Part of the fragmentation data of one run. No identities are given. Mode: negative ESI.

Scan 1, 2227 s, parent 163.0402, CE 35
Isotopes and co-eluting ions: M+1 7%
(118.9863,100.00)

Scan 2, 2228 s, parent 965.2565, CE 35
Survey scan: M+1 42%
(397.2306,69.43);(477.1389,73.14);(485.3053,32.98);(511.5781,19.51);(538.3588,32.03);(639.1890,78.96);(785.3450,100.00);(893.8743,21.58);(947.3087,57.91)

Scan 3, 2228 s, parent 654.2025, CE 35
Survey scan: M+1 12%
(325.2472,86.47);(326.1077,87.26);(327.2354,100.00);(328.1595,47.36);(441.0103,7.54);(465.2595,7.50);(474.1797,11.55);(477.4890,14.95);(490.4705,6.68);(572.7363,9.59);(610.2104,9.05);(617.3459,15.53);(635.4153,8.83);(636.4576,28.64)

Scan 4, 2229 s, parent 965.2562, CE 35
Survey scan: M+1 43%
(437.1863,17.48);(477.1459,100.00);(639.0790,30.83);(701.3104,15.05);(725.6776,15.08);(791.4979,19.56);(845.2624,29.66);(947.0186,41.48)

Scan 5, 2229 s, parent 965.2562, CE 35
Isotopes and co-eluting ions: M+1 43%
(315.1666,15.38);(426.2809,6.41);(445.2958,10.05);(477.1153,46.92);(478.2066,73.05);(519.2111,5.91);(612.4280,8.33);(639.5306,100.00);(640.3177,4.75);(804.1349,10.52)

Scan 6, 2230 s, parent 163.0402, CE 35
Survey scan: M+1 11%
(118.9770,100.00)

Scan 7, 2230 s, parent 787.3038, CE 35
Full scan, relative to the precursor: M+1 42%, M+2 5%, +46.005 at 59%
(325.1005,100.00);(327.3755,15.01);(346.9737,12.61);(443.0605,4.47);(447.3340,9.32);(461.2130,55.71);(486.2115,7.34);(493.2451,4.64);(571.2271,11.04);(607.3520,13.38);(617.5662,5.17);(625.4200,5.25);(658.0447,5.23);(769.2668,19.67)

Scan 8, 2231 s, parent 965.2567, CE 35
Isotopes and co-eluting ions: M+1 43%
(297.2520,9.39);(477.0881,100.00);(511.4509,3.72);(638.9713,32.81);(851.6148,10.82);(935.4106,4.26)

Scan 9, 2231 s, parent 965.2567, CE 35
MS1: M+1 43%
(299.9451,7.36);(315.0038,4.10);(360.2996,4.45);(477.0311,100.00);(478.2199,68.75);(487.1993,3.65);(519.1992,11.33);(519.9932,4.70);(621.2597,6.08);(639.2119,52.34);(640.1363,80.57);(652.2195,4.53);(793.2581,5.81);(922.5049,4.54)

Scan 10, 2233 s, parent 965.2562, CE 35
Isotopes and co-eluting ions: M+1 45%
(358.2783,5.40);(476.4972,5.95);(477.2316,100.00);(478.1664,88.96);(520.3416,5.49);(639.1893,68.80);(640.2231,92.68);(803.7394,5.97);(804.3400,5.31);(846.4230,6.26)

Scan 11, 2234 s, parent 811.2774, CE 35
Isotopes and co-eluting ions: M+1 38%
(485.1995,100.00)

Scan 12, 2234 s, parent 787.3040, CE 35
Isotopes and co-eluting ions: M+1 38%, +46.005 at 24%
(293.1008,4.12);(325.0858,100.00);(326.2596,3.76);(461.2215,47.80);(768.9249,6.00)

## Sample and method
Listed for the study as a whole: Petroselinum crispum, blank sample
Acquired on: LTQ-FT (Thermo Fisher Scientific)
Sample: treatment: greenhouse grown, 34S labeled; organism: Petroselinum crispum; tissue: shoot; cultivar: Paramount
Project: LC-MS analysis of parsley
